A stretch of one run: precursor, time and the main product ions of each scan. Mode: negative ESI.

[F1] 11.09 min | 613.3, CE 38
-----
[553.2, 39.9]
[567.3, 100.0]
[595.1, 2.1]
[597.9, 8.4]
-----

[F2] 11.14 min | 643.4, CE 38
-----
[553.2, 3.6]
[567.3, 4.1]
[583.2, 100.0]
[597.3, 8.1]
[599.3, 2.1]
[607.2, 5.1]
[625.2, 2.3]
[627.9, 2.1]
-----

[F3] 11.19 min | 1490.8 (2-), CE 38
-----
[465.0, 29.7]
[761.2, 22.3]
[1137.7, 32.5]
[1443.7, 85.7]
[1448.7, 91.1]
[1464.9, 100.0]
-----

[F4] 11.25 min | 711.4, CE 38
-----
[387.2, 4.0]
[549.2, 100.0]
[567.3, 8.5]
[666.2, 2.1]
[667.2, 2.4]
-----

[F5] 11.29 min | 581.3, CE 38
-----
[175.0, 7.7]
[211.2, 2.1]
[243.1, 3.2]
[357.2, 2.4]
[405.2, 7.5]
[419.3, 12.6]
[447.3, 18.8]
[475.2, 2.4]
[501.4, 5.8]
[503.3, 2.8]
[519.2, 5.7]
[521.3, 21.7]
[537.3, 2.1]
[545.2, 4.3]
[547.2, 2.0]
[551.2, 12.3]
[563.2, 100.0]
[565.9, 3.2]
-----

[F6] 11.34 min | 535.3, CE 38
-----
[161.0, 3.5]
[475.2, 100.0]
-----

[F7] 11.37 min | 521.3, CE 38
-----
[160.9, 3.7]
[475.2, 100.0]
-----

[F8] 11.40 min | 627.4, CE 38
-----
[567.3, 100.0]
-----

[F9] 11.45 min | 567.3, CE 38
-----
[243.2, 4.3]
[405.2, 100.0]
[549.3, 2.7]
-----

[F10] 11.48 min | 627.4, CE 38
-----
[567.3, 100.0]
-----

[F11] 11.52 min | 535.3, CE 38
-----
[161.0, 3.3]
[475.2, 100.0]
-----

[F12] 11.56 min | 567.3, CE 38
-----
[243.2, 3.6]
[405.2, 100.0]
-----

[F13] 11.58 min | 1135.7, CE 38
-----
[405.2, 3.7]
[567.2, 100.0]
-----

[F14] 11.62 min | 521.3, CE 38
-----
[161.0, 5.2]
[461.2, 29.5]
[475.2, 100.0]
-----

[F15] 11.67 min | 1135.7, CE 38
-----
[405.2, 2.9]
[567.3, 100.0]
-----

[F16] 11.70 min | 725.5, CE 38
-----
[567.3, 100.0]
-----

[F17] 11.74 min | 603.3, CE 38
-----
[567.3, 100.0]
-----

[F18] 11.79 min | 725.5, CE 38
-----
[567.2, 100.0]
-----

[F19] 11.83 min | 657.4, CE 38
-----
[567.2, 100.0]
-----

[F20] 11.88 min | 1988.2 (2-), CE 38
-----
[1942.1, 100.0]
-----

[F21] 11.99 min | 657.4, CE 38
-----
[567.3, 100.0]
-----

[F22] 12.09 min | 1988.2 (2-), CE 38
-----
[815.8, 100.0]
-----

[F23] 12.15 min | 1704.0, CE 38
-----
[1419.7, 69.0]
[1570.8, 79.4]
[1616.6, 43.9]
[1639.1, 100.0]
[1660.1, 76.1]
[1685.9, 96.1]
-----

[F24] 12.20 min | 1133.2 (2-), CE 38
-----
[919.4, 100.0]
[1033.2, 53.2]
-----

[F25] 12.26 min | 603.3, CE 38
-----
[567.3, 100.0]
-----

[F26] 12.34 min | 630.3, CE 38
-----
[405.6, 6.1]
[406.3, 9.2]
[467.0, 14.3]
[468.3, 13.7]
[483.3, 11.5]
[496.0, 4.6]
[507.2, 4.4]
[537.1, 4.5]
[538.2, 9.3]
[548.0, 21.2]
[564.8, 13.0]
[565.9, 30.4]
[567.2, 72.9]
[568.2, 15.3]
[570.3, 78.3]
[576.2, 5.9]
[581.3, 6.3]
[582.3, 7.0]
[583.5, 52.4]
[584.3, 59.3]
[585.2, 22.9]
[586.3, 29.5]
[594.4, 5.0]
[599.4, 6.0]
[600.3, 12.5]
[611.3, 33.4]
[612.1, 100.0]
[614.8, 5.3]
-----

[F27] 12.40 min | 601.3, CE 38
-----
[567.2, 100.0]
-----

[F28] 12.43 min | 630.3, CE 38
-----
[404.9, 3.4]
[468.2, 7.3]
[482.1, 5.7]
[483.5, 7.0]
[536.2, 4.0]
[537.2, 4.4]
[538.2, 5.2]
[541.7, 7.1]
[548.4, 6.0]
[564.6, 3.6]
[566.0, 19.7]
[567.2, 49.8]
[569.3, 7.5]
[570.3, 33.1]
[582.5, 19.6]
[583.4, 38.8]
[584.3, 100.0]
[585.5, 11.1]
[586.5, 21.2]
[593.2, 4.7]
[594.1, 4.6]
[598.2, 3.4]
[600.6, 4.9]
[602.1, 3.4]
[608.9, 4.4]
[611.3, 36.2]
[612.2, 47.7]
[620.8, 4.2]
-----

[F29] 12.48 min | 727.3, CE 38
-----
[549.2, 2.8]
[567.2, 100.0]
[568.2, 81.6]
[569.3, 18.6]
[611.4, 2.6]
[633.2, 39.7]
[637.3, 5.6]
[649.1, 91.2]
[664.3, 3.8]
[667.1, 7.4]
[678.8, 4.7]
[679.5, 2.5]
[680.5, 8.9]
[681.1, 40.2]
[683.2, 3.9]
[693.3, 2.0]
[696.2, 8.1]
[697.1, 5.2]
[705.5, 3.2]
[709.1, 5.1]
-----

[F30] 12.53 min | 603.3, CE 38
-----
[567.2, 100.0]
-----

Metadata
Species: Homo sapiens
Mass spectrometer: Thermo LTQ XL
Method: reversed phase C18, LC-MS/MS, Thermo LTQ XL
Genotype: wild type
Material: LAT1-4F2hc complex purified from HEK cells
Treatment: delipidation
Run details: chromatography: Reversed phase; Thermo Acclaim PepMap 100 C18 (150 x 0.007 mm, 3um, 100A)
Dataset: LAT1-4F2hc Lipidomics
